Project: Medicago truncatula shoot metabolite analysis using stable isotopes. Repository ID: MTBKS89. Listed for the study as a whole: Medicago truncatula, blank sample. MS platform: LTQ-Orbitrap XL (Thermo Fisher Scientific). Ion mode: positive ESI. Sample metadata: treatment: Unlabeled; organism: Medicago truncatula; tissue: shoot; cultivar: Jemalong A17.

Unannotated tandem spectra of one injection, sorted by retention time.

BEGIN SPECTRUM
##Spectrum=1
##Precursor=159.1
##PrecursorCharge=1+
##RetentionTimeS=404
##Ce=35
61.0: 1266
116.0: 9999
131.1: 263
END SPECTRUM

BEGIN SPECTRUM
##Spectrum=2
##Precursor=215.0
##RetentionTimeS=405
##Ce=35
98.9: 9999
128.2: 130
143.1: 265
155.0: 2082
156.1: 152
169.2: 321
171.2: 111
172.1: 242
187.1: 129
197.2: 442
198.2: 739
END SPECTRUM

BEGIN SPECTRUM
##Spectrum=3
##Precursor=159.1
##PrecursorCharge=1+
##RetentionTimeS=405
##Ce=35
60.9: 1282
116.0: 9999
131.1: 175
END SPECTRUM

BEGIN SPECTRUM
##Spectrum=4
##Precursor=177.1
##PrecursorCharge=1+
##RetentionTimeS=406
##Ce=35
60.9: 2676
134.0: 9999
159.2: 200
160.1: 316
END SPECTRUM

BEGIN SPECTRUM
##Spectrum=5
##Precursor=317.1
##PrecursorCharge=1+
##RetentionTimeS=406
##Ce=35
116.0: 562
147.1: 114
159.0: 9999
299.2: 208
END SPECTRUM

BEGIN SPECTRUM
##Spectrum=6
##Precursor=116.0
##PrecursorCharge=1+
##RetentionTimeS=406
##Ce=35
70.0: 9999
73.9: 307
88.0: 461
98.0: 253
99.0: 177
END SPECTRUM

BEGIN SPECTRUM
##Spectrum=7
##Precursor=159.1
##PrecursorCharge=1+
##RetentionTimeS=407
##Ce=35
61.0: 1420
115.9: 9999
131.1: 156
END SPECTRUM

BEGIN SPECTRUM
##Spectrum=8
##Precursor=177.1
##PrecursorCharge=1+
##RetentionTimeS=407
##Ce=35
60.9: 2710
134.0: 9999
159.0: 161
160.1: 502
END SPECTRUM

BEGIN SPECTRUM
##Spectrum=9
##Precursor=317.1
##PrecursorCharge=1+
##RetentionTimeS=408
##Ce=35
116.1: 649
147.1: 129
159.0: 9999
219.1: 125
282.1: 151
299.2: 522
END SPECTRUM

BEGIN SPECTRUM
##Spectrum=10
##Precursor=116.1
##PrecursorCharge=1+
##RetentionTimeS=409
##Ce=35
70.0: 9999
END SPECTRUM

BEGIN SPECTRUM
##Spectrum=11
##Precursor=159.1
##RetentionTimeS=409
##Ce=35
60.9: 1361
113.1: 109
116.0: 9999
131.1: 225
140.9: 120
END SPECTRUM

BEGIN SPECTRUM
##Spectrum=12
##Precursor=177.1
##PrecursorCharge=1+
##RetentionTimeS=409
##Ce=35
60.9: 2702
134.1: 9999
159.0: 274
160.1: 436
END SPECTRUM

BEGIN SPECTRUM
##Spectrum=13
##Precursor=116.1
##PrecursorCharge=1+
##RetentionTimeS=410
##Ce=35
70.0: 9999
71.0: 708
87.0: 101
97.9: 383
END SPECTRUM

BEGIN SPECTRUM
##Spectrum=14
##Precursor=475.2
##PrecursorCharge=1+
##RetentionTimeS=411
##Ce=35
133.2: 2075
256.1: 580
294.2: 2966
295.0: 9999
296.0: 577
312.2: 1637
312.8: 5497
317.1: 2074
363.3: 890
373.0: 583
430.4: 523
439.4: 649
457.1: 2467
458.6: 621
END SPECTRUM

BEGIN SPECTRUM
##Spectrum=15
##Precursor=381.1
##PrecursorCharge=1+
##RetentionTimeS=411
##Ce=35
162.2: 208
180.3: 227
186.0: 366
201.1: 9999
204.0: 418
219.0: 9618
251.5: 332
277.1: 223
291.0: 144
300.4: 356
307.0: 195
320.8: 870
336.4: 144
363.3: 1074
END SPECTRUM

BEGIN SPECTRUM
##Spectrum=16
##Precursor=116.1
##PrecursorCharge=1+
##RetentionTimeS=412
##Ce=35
69.9: 9999
END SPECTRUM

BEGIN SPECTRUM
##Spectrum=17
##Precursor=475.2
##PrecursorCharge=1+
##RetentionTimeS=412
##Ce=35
133.1: 2033
246.1: 312
250.4: 304
295.0: 9999
296.6: 272
312.4: 3479
313.0: 2110
325.1: 683
355.4: 432
362.4: 419
363.4: 3496
431.2: 476
457.1: 1081
458.2: 281
END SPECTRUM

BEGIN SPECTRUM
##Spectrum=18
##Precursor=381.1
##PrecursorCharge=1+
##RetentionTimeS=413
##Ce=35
159.1: 227
171.1: 144
180.2: 495
201.1: 9599
204.1: 106
219.2: 9999
235.1: 383
284.1: 129
295.7: 145
321.0: 808
327.6: 181
349.1: 154
363.3: 790
END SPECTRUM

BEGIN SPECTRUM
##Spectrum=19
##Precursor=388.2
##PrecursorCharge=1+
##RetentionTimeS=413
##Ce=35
127.1: 4685
145.1: 4348
163.0: 5947
208.2: 3742
226.2: 3051
259.0: 2683
271.2: 1053
277.0: 1105
288.4: 1388
289.0: 7509
306.9: 2734
324.4: 3537
325.1: 9999
342.8: 1282
END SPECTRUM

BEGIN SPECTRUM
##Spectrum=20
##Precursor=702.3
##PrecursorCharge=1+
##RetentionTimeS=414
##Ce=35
479.6: 9999
569.6: 2395
END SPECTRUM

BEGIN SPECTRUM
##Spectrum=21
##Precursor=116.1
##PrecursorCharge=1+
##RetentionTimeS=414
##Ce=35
70.0: 9999
88.0: 474
98.0: 170
END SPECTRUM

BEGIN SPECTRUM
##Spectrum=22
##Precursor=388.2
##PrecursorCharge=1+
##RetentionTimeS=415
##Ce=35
127.0: 3945
145.0: 3530
163.0: 3930
208.1: 3615
226.1: 4377
246.9: 789
259.0: 2420
276.9: 720
288.6: 1778
289.2: 6430
306.8: 1933
323.9: 715
324.9: 9999
342.7: 998
END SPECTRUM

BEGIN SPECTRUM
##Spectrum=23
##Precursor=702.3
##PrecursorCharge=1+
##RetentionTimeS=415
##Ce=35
325.1: 8383
361.4: 3925
685.4: 9999
END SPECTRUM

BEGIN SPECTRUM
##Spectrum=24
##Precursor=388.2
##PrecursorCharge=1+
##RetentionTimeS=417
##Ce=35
127.1: 6664
145.0: 5175
162.9: 4765
208.2: 3217
226.2: 4245
258.8: 3498
271.0: 1327
276.9: 1124
288.9: 9325
306.5: 1709
307.2: 1642
324.5: 4279
325.1: 9999
343.0: 971
END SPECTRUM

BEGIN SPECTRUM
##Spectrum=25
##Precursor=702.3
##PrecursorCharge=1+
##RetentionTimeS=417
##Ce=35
479.1: 4077
504.1: 2134
559.5: 4355
666.1: 9999
END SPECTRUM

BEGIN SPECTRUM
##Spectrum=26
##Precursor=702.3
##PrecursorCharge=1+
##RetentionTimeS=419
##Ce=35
261.2: 787
360.3: 1384
365.2: 1019
397.5: 1960
417.3: 405
428.8: 405
481.3: 586
502.8: 336
540.3: 571
640.6: 550
652.9: 351
665.2: 476
666.1: 9999
684.8: 976
END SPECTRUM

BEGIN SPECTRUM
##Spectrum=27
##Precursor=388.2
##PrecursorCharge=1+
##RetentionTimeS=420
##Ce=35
127.0: 3774
145.0: 3569
163.0: 2934
208.1: 3049
226.0: 2573
258.8: 2337
276.8: 887
288.8: 4760
306.8: 1457
324.9: 9999
343.1: 1252
352.7: 489
368.1: 649
370.1: 1213
END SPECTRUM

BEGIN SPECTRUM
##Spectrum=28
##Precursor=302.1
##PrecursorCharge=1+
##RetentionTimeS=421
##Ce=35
105.0: 287
123.0: 3188
171.1: 471
284.3: 2304
285.0: 9999
END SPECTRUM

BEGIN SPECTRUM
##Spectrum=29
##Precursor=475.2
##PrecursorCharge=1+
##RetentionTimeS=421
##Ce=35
191.2: 788
243.3: 273
252.2: 861
295.0: 544
304.1: 659
312.5: 181
313.2: 771
319.2: 154
324.7: 132
333.2: 9999
339.2: 183
363.2: 394
429.0: 115
457.2: 428
END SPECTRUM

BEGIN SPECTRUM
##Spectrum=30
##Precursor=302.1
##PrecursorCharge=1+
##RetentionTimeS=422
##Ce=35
105.0: 242
123.0: 3166
132.1: 175
143.2: 290
171.2: 1113
284.3: 2517
285.0: 9999
END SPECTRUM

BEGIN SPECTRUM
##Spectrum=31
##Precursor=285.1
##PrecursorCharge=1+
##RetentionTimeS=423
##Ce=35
87.0: 956
105.0: 2705
123.0: 9999
204.2: 571
225.1: 942
239.2: 1072
240.3: 570
241.2: 377
243.2: 673
253.2: 545
257.2: 1157
267.1: 2737
268.2: 540
270.2: 403
END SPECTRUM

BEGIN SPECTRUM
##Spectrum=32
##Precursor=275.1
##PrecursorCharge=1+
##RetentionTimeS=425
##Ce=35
94.1: 635
138.0: 9999
152.1: 3525
187.2: 271
231.1: 1065
END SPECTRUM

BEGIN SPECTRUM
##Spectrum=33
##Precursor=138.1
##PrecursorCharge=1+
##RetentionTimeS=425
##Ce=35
70.1: 74
92.1: 854
94.1: 1008
101.2: 125
110.3: 130
119.0: 174
119.9: 585
123.2: 320
138.1: 9999
END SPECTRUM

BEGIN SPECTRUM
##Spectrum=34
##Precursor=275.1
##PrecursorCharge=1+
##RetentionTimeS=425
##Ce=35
94.1: 635
138.0: 9999
152.1: 3618
187.3: 317
231.1: 954
END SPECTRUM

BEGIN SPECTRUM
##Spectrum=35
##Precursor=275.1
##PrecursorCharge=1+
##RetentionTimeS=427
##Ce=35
94.1: 626
138.1: 9999
152.1: 3706
187.2: 272
231.1: 1022
END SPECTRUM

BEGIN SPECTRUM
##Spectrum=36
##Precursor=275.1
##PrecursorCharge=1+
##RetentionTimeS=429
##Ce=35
94.0: 641
138.0: 9999
152.1: 3545
187.2: 282
231.1: 1030
END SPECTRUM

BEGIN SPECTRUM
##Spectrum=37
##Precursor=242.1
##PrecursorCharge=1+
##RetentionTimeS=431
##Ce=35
110.1: 449
152.1: 594
156.2: 527
180.1: 1157
189.1: 1319
196.3: 113
198.1: 2383
206.9: 9999
223.4: 779
224.1: 9169
225.0: 3379
END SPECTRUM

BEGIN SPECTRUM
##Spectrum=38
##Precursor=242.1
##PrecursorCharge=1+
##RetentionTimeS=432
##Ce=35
110.0: 399
152.1: 507
156.2: 352
180.1: 845
189.1: 723
198.2: 1976
206.9: 9999
224.1: 4917
225.0: 2162
END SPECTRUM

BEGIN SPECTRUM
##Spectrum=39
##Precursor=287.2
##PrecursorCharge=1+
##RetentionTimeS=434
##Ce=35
144.1: 9999
158.2: 117
END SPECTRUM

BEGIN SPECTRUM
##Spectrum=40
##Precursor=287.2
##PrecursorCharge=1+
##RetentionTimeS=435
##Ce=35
144.1: 9999
158.2: 106
END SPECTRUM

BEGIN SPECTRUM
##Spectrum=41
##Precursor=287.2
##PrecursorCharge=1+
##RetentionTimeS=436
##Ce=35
144.1: 9999
158.1: 112
END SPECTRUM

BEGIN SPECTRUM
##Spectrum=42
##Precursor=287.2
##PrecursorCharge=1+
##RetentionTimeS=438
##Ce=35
144.1: 9999
158.2: 126
END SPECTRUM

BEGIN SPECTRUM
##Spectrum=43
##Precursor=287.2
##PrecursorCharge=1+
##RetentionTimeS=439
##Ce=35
144.1: 9999
158.1: 131
END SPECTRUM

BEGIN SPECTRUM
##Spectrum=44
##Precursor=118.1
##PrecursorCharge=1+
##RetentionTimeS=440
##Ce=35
72.0: 9999
END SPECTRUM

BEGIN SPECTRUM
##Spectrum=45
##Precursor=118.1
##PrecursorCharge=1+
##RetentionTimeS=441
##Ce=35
72.0: 9999
END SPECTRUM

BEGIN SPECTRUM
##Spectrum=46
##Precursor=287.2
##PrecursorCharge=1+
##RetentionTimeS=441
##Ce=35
144.1: 9999
158.1: 106
END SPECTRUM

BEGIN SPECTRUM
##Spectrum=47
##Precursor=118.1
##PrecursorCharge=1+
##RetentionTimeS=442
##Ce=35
72.1: 9999
END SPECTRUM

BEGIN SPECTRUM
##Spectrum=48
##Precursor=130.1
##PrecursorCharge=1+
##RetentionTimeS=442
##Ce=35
70.0: 207
84.0: 9999
112.0: 1064
113.0: 162
END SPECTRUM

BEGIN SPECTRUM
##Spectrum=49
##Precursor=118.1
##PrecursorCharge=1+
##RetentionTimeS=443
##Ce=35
72.0: 9999
END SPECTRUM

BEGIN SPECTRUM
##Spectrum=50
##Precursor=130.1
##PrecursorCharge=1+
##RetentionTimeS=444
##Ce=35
70.0: 319
84.0: 9999
87.9: 148
112.0: 1316
113.0: 295
END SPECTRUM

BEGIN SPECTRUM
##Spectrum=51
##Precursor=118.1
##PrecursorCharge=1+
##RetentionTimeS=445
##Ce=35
72.0: 9999
END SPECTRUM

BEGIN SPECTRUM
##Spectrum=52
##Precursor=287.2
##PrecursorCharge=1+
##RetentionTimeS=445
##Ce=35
144.1: 9999
158.2: 104
269.0: 171
270.1: 109
END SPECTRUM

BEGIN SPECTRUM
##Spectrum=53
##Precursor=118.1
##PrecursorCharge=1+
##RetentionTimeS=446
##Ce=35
72.0: 9999
END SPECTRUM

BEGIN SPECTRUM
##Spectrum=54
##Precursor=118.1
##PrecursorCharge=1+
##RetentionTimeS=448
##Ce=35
72.0: 9999
100.1: 116
END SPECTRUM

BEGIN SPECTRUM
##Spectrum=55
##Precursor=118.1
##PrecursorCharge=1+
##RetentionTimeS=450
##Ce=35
72.0: 9999
100.0: 111
END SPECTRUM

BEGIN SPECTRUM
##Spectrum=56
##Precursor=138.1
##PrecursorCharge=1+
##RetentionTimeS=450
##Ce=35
82.2: 842
92.1: 1977
94.0: 2193
96.0: 1210
106.1: 637
110.0: 5136
114.8: 763
116.9: 2250
117.7: 660
120.0: 7826
120.9: 3235
121.7: 922
126.0: 2883
138.1: 9999
END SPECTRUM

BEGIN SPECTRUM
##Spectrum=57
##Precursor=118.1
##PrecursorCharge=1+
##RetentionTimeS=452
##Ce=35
72.0: 9999
END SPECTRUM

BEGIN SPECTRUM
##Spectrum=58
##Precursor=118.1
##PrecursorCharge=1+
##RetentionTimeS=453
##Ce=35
72.0: 9999
100.0: 104
END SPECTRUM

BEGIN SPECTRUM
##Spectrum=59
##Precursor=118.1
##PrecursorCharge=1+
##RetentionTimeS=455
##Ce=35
72.0: 9999
100.0: 137
101.0: 130
END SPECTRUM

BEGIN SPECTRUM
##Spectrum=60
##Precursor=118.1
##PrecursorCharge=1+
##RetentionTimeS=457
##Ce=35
72.0: 9999
99.9: 122
101.0: 129
END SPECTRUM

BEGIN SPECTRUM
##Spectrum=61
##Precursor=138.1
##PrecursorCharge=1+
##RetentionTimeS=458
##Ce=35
92.0: 1992
94.0: 1960
95.1: 1481
96.1: 1192
106.0: 1691
108.0: 750
110.1: 3964
110.9: 826
117.1: 4658
120.0: 9848
121.0: 3061
126.0: 2573
130.7: 757
138.0: 9999
END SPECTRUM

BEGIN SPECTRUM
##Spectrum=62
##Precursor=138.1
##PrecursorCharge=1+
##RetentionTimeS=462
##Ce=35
92.0: 818
94.0: 1833
95.0: 822
96.0: 1133
106.0: 1593
108.1: 597
109.0: 1108
110.1: 2888
112.8: 527
117.2: 2383
120.0: 9052
121.0: 3923
126.1: 3608
138.1: 9999
END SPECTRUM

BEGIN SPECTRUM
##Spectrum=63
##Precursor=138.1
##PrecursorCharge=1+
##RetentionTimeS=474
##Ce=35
91.9: 1288
94.1: 1778
95.2: 996
96.2: 698
108.0: 961
110.0: 5175
114.3: 977
117.1: 3769
120.0: 9999
121.0: 4008
124.0: 581
126.0: 4880
134.8: 820
138.0: 9179
END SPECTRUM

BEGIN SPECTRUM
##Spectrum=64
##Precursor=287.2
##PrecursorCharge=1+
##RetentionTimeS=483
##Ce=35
144.1: 9999
158.3: 136
269.1: 140
END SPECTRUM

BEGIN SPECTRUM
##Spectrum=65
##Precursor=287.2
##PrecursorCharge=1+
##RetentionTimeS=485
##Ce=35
144.1: 9999
158.1: 125
269.1: 172
END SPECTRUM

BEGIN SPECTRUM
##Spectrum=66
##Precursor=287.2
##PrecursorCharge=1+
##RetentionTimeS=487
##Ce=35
144.1: 9999
158.2: 138
269.0: 222
END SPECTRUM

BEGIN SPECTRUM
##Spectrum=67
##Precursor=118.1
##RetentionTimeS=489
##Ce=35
72.0: 9999
100.1: 185
101.0: 135
END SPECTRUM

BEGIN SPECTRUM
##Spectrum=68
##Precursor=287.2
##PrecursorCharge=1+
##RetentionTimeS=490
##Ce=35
144.1: 9999
158.1: 170
269.1: 219
END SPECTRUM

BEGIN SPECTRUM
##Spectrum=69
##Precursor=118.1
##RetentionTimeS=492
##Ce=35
72.0: 9999
100.0: 133
END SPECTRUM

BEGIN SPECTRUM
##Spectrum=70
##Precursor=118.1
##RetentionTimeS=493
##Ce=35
72.0: 9999
101.1: 106
END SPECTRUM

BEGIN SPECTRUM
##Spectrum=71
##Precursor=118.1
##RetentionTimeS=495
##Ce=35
72.0: 9999
END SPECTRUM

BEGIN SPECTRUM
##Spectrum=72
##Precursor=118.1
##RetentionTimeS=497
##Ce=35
72.0: 9999
END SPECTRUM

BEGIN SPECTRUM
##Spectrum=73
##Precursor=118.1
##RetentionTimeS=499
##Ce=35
72.0: 9999
99.9: 113
END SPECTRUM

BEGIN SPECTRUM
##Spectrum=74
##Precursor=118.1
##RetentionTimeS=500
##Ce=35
72.0: 9999
END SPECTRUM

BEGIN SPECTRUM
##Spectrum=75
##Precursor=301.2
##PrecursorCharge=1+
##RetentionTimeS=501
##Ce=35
144.1: 3298
158.1: 9999
255.1: 113
283.2: 148
END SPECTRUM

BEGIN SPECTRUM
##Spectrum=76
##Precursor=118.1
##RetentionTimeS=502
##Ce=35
72.0: 9999
END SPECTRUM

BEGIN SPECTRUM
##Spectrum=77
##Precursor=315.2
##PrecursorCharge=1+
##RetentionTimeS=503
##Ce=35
158.1: 9999
297.1: 161
END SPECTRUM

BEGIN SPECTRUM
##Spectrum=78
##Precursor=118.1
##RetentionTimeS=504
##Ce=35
72.0: 9999
END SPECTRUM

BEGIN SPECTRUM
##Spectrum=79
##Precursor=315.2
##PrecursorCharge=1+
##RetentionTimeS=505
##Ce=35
153.0: 189
158.1: 9999
269.2: 210
271.0: 235
273.4: 130
297.1: 393
298.1: 116
END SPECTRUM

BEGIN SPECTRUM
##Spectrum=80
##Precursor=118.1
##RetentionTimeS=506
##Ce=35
72.1: 9999
END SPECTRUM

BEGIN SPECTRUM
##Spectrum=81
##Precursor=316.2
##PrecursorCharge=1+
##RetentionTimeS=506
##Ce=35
101.0: 404
137.1: 2124
154.2: 432
158.1: 9999
159.2: 2237
173.2: 365
270.2: 592
271.2: 557
272.2: 474
273.2: 351
280.2: 406
287.9: 408
298.2: 5000
298.9: 8232
END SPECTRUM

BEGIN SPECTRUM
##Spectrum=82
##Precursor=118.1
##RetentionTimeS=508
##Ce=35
72.0: 9999
END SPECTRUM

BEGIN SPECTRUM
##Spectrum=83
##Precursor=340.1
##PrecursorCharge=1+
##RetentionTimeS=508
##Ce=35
157.1: 962
171.1: 843
174.9: 5331
189.1: 3147
194.3: 141
268.5: 127
269.2: 169
287.1: 1708
294.1: 139
295.2: 130
304.0: 453
305.0: 1452
322.1: 9999
323.0: 231
END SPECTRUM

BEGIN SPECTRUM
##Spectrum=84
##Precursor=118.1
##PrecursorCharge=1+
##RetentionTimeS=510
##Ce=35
72.0: 9999
END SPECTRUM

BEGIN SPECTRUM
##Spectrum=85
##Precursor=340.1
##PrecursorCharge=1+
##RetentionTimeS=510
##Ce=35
157.1: 651
171.1: 777
175.0: 5185
188.9: 2834
269.1: 312
280.2: 113
286.4: 249
287.0: 1228
294.3: 128
295.5: 121
304.2: 540
305.0: 1246
322.1: 9999
323.0: 210
END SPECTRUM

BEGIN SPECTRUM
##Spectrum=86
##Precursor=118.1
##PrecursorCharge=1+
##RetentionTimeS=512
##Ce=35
72.0: 9999
END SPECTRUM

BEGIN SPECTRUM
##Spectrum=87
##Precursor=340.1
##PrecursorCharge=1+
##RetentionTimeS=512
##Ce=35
157.0: 876
171.1: 856
175.1: 5258
189.1: 3645
269.2: 133
286.4: 258
287.1: 1348
289.3: 103
295.1: 141
303.6: 201
304.7: 1638
322.1: 9999
323.2: 188
END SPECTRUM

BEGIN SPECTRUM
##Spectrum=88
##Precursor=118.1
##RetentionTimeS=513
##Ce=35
72.0: 9999
END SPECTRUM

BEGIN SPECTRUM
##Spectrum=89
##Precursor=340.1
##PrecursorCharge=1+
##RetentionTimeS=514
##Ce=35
143.1: 122
156.3: 164
157.1: 751
171.0: 884
175.0: 5805
189.1: 3459
269.2: 198
287.0: 1803
293.7: 128
295.1: 209
304.2: 480
304.9: 1537
322.1: 9999
323.0: 244
END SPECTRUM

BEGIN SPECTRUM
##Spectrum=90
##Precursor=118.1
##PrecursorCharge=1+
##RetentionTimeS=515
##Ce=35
72.1: 9999
END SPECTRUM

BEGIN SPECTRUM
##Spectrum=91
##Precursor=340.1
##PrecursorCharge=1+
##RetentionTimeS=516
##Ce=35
157.2: 676
171.0: 917
175.0: 5454
189.0: 3361
269.0: 265
277.2: 162
287.0: 1578
303.6: 132
304.3: 498
304.9: 1247
322.1: 9999
323.0: 226
END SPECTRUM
